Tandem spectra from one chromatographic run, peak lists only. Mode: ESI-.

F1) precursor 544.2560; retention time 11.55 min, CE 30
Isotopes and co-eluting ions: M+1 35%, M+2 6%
51.0284	61
55.0055	32
61.9884	298
67.9079	142
67.9121	113
75.0077	31
84.0091	187
215.1287	46
243.1030	55
268.2714	37
401.1962	78
417.4304	33
459.2380	999
460.2436	132

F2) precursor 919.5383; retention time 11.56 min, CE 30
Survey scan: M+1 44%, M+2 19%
95.0985	105
207.8670	103
233.9938	88
459.2384	999
460.2434	143
671.6502	109
772.5770	139

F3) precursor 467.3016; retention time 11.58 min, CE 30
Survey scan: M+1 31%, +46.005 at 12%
51.9244	170
61.9883	253
96.9601	875
124.9883	104
267.1797	104
376.8104	105
381.9846	104
399.2209	191
423.3124	999
449.2947	164

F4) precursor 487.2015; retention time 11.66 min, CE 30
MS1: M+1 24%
61.9880	47
96.9600	201
152.9855	80
161.1953	35
208.2357	40
212.2200	37
223.1343	32
333.2071	708
333.2437	62
334.2122	61
487.1946	999

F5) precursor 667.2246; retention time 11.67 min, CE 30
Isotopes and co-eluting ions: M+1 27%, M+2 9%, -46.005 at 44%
72.0920	770
76.9195	791
112.9880	740
122.1435	804
122.1527	809
125.1560	667
363.2895	846
606.1208	999

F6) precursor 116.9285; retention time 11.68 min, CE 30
57.4185	142
65.3429	157
68.0240	999
81.1997	141
81.7467	145
97.4393	643

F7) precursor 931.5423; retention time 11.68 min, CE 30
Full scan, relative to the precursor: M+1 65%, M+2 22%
96.9600	155
471.2421	999
472.2458	146

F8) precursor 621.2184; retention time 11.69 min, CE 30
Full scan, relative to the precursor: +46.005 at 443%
78.9591	81
121.0295	999
151.9066	62
516.8290	77
621.2100	531

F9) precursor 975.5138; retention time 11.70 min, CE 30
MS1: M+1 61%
93.0723	53
108.9882	48
167.1069	84
405.4958	60
459.2380	999
460.2459	110
471.2443	74
515.2288	489
515.3047	420
743.7635	61
771.8116	66
823.0730	61
956.9446	62

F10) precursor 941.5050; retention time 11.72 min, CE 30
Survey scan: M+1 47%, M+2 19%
89.0245	294
175.1677	121
194.9292	112
459.2368	821
460.2441	123
481.3199	999
554.5211	139
941.4938	587

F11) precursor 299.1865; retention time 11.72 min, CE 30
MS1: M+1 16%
57.0347	15
97.0601	12
97.0658	77
111.0820	17
121.0300	11
139.1128	278
140.1166	8
178.1237	72
183.1026	157
183.1391	18
201.1134	72
237.1865	102
255.1968	16
263.1662	15
281.1756	164
299.1884	999

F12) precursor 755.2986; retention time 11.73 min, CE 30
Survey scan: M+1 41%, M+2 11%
121.0294	999
287.8311	445
297.2172	448
314.1106	450
508.6519	469
554.9219	469
663.8386	598
686.7135	476
740.5361	451
748.7112	435

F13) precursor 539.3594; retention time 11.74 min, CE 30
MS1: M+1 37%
59.0136	28
59.9313	68
96.9601	69
116.9106	28
140.8347	28
219.2561	29
310.0470	32
361.2010	33
508.4803	32
521.3474	105
539.3649	999

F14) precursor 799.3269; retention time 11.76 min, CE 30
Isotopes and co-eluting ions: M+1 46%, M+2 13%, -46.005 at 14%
121.0294	999
133.1671	478
495.8881	527
594.2523	604
604.8992	564
749.9775	607

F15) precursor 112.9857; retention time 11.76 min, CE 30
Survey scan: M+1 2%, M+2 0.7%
62.5861	406
69.5321	445
69.5354	999
75.6969	430
84.5436	554
97.4412	545

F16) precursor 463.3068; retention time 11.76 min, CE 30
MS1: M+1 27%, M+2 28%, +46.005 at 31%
67.9190	25
67.9231	39
73.0295	687
371.2614	32
389.2694	105
419.2763	46
463.3097	999

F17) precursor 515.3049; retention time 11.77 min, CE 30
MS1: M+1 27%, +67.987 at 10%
54.0144	19
59.0140	115
61.9884	22
96.9600	214
118.0571	18
275.1861	33
335.2024	19
488.0915	18
515.3090	999

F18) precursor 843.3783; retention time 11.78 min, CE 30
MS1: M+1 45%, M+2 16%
88.9399	438
121.0293	999
127.8359	349
199.0492	327
552.8447	396
772.5809	499

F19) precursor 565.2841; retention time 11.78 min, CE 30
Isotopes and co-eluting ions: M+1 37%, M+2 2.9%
62.9235	7
78.9588	7
149.1934	7
402.0314	7
481.2234	13
535.2415	8
565.2845	999

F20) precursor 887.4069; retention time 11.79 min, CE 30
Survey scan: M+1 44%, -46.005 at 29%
121.0301	579
139.1167	457
207.1444	441
217.1652	371
278.9278	381
295.7267	561
427.2167	999
457.8644	420
771.0395	451

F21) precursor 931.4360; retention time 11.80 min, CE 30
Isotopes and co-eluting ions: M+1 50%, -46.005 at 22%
68.0103	999
68.0143	383
88.9103	199
109.9501	178
135.1540	179
440.0547	199
450.1282	191
453.3797	213
468.0004	180
471.2335	191
473.3939	226
607.5094	240
664.5455	214
772.6704	294

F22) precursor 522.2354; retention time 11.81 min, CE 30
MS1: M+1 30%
57.0346	34
61.9884	999
148.0529	53
163.0765	55
191.1030	34
449.6963	36
459.2392	598
460.2411	79
522.2374	37

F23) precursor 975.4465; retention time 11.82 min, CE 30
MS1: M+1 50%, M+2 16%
67.9754	999
87.0151	122
253.0022	149
395.9883	158
565.0109	162
658.7974	158
715.5709	152
802.1743	160

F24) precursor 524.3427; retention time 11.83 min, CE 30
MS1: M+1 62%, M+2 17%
61.9882	95
84.0098	47
96.9595	37
152.9957	53
163.0737	36
164.0799	44
304.7568	42
416.0662	38
437.3094	649
438.3126	55
507.2976	46
524.3442	999

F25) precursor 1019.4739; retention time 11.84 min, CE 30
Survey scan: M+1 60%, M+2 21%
121.0296	695
368.0370	741
529.1666	850
632.8200	894
771.2595	876
771.7054	773
839.8273	836
925.1696	999

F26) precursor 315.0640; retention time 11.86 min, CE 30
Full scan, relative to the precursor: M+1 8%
51.9898	40
65.9955	44
67.9951	306
131.0304	125
147.0259	67
151.0365	538
165.0356	50
167.0304	57
175.0199	541
195.0264	999
196.0295	76
215.0329	972
235.0390	851
235.2071	149
236.0425	57
255.0453	573
275.0509	518
275.0756	49
279.1980	45
295.0580	51
297.2063	237
315.0646	156

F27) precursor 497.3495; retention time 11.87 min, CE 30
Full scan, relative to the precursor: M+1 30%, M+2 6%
59.0140	75
61.9883	151
96.9599	166
180.8274	94
254.0189	84
433.2920	132
479.3019	81
497.3459	999

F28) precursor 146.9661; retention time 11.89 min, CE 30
58.9590	40
61.9884	999
87.9253	94
90.9333	31
102.9487	277
123.9467	73

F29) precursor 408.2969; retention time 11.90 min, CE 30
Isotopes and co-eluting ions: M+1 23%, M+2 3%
59.0136	82
66.0862	54
68.0382	328
101.0246	68
115.0394	66
116.0716	67
137.9839	78
194.1032	365
318.2650	999
362.2909	598
365.2342	113

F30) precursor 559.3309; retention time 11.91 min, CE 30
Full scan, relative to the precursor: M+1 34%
61.9883	36
74.9596	19
79.9575	145
80.9651	466
111.0090	26
136.9869	32
150.0679	38
193.9268	25
311.2212	26
449.2234	23
539.5727	22
559.3304	999

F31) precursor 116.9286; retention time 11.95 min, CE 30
51.2560	839
58.0942	999
64.0762	930

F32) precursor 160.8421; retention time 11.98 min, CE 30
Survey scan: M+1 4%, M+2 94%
70.0272	28
71.0138	29
73.0294	66
160.8422	999

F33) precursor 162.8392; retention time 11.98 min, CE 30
55.0806	21
64.0951	23
118.9831	25
162.8392	999

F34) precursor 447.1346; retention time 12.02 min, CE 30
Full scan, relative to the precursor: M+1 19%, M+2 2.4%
61.9883	12
67.9200	41
67.9239	14
73.0295	13
78.9591	56
96.9597	16
96.9697	7
149.0009	60
158.9251	7
179.0118	18
284.1160	7
288.8000	9
347.0839	8
389.9371	8
403.2876	60
404.2923	10
447.1344	999

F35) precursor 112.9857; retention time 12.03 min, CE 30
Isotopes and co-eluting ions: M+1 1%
62.0312	570
69.5349	999
95.3965	416
97.4369	485

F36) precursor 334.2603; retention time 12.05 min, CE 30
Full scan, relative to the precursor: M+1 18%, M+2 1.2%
192.1923	892
291.1976	924
296.9007	999
306.7593	825
326.7284	812

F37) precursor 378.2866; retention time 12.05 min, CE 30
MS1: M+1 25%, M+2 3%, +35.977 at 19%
69.0000	999
70.0135	305
76.9127	265
159.9483	370
274.1466	310
275.0241	309
293.3392	305
317.2123	405
335.2229	740

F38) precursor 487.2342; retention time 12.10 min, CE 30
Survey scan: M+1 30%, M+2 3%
61.9884	301
63.0089	241
67.9387	999
67.9426	481
96.9600	317
126.9800	215
229.8808	264
231.1610	214
443.2808	246
469.3175	247

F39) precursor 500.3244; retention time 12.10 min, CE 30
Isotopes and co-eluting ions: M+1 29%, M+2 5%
61.9884	999
96.9604	69

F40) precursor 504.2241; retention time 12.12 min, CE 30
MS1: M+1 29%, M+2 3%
61.9884	999
67.9010	40

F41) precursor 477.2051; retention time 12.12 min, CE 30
53.0341	337
99.0449	300
141.8641	246
184.8250	280
185.8047	231
185.8588	312
315.2554	530
433.2957	999

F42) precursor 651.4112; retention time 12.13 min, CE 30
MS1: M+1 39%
53.0007	138
60.9977	156
68.0965	362
68.1003	911
104.8618	144
149.8817	148
283.2801	177
605.4054	298
651.4178	999

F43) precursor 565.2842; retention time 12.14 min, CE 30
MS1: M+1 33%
61.9881	11
96.9600	50
394.1657	11
430.1545	10
467.3145	15
497.2931	12
547.3642	20
549.4115	12
565.2850	999

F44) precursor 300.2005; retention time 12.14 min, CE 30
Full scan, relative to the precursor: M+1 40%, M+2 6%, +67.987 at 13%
66.9723	141
67.9236	292
67.9275	999
76.0227	989
96.9599	330
107.9841	134
155.1445	216
177.1653	469
187.9414	151
191.0395	140
211.1254	135
235.2200	140
283.1911	174

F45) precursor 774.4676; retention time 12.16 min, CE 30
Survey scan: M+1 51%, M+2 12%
67.9502	287
83.0856	37
88.0700	42
106.8667	35
124.0770	61
262.9622	40
456.2980	40
598.9276	47
774.4667	999

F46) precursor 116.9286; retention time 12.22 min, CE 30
68.5966	999
80.6534	239
97.4390	687

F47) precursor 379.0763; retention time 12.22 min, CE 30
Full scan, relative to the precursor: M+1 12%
171.0253	122
175.0361	175
179.0307	33
191.0316	70
195.0425	144
199.0200	302
215.0496	48
219.0262	999
220.0295	33
239.0324	540
259.0385	780
279.0447	571
291.2331	188
299.0511	589
319.0576	439
335.2233	135
339.0635	182
359.0688	73
361.2395	34
379.0764	375

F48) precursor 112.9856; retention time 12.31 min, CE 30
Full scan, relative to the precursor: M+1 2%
56.1908	584
69.5359	999
97.4370	643
108.1270	503

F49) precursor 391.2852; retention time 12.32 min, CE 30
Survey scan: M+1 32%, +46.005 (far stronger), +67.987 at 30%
391.1759	6
391.2031	11
391.2850	999
391.3909	6

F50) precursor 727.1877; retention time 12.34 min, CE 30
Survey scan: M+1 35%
68.0254	999
68.0294	912
124.8806	273
325.2952	344
330.0948	306
535.7403	306

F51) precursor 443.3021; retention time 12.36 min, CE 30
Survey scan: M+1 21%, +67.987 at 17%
59.0139	40
70.9068	26
86.0462	25
88.0771	32
117.0674	30
157.1237	47
185.1185	36
187.1347	33
203.1302	33
275.1879	89
290.3317	32
425.2886	36
443.3016	999

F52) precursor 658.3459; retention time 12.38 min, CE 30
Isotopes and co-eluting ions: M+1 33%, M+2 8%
61.9884	999
134.0976	61
259.1815	103
595.3500	145

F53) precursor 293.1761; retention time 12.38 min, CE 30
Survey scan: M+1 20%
71.0138	85
220.1469	383
221.1547	999
222.1581	52
236.1054	962
237.1097	53
293.1768	296

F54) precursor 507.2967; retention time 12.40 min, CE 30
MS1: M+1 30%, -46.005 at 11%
59.0139	39
61.9882	82
73.9665	28
78.9589	42
83.0501	43
115.0396	32
121.0292	30
129.0816	27
140.0112	42
148.0530	124
163.0766	199
404.8194	27
445.2913	39
451.8017	28
463.3086	92
464.3087	32
489.2835	59
507.2903	999

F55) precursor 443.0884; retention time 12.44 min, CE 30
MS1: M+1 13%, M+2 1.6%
67.9303	83
129.0194	69
195.0249	72
199.0365	192
215.0317	144
219.0426	298
223.0198	147
235.0375	50
239.0493	127
243.0261	999
244.0288	64
263.0322	849
264.0354	50
283.0385	660
303.0451	646
323.0510	925
343.0573	566
363.0636	391
383.0698	366
403.0772	117
423.0822	93
443.0881	732

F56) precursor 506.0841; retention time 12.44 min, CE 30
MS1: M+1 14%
61.9883	999
163.0767	38
303.0453	36
323.0526	47
443.0886	167

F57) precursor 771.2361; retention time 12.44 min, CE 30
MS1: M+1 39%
84.0431	685
100.0310	738
358.1297	852
362.0852	999
441.7403	852
533.5346	955

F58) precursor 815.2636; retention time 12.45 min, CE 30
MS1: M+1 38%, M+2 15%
87.2991	179
97.4369	999
97.4439	475
183.9803	173
225.4178	194
772.5460	326

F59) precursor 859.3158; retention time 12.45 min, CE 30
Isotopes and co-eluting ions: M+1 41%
154.9410	716
158.8687	737
288.1744	894
370.2453	784
457.9818	814
672.9102	822
772.5480	999

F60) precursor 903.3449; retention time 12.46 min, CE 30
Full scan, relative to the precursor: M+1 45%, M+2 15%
123.8863	544
149.8663	528
156.0591	639
326.6791	557
352.3306	581
509.3943	565
772.6480	999

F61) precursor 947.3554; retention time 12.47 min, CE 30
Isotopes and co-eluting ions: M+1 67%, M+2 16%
67.9247	999
67.9289	798
88.9749	222
451.7927	228

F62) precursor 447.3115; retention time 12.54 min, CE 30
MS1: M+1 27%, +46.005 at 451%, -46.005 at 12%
61.9883	49
73.0295	999
97.0296	45
230.7549	32
373.2766	76
385.2749	54
403.2866	210
442.0394	36

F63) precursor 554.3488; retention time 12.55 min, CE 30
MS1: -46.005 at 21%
61.9882	144
66.0420	36
67.9111	309
74.0247	42
96.9597	66
119.0498	42
146.9831	39
179.0216	36
180.0665	352
227.9187	45
289.3293	41
554.3472	999

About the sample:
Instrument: Thermo Scientific Q Exactive Plus
Accession: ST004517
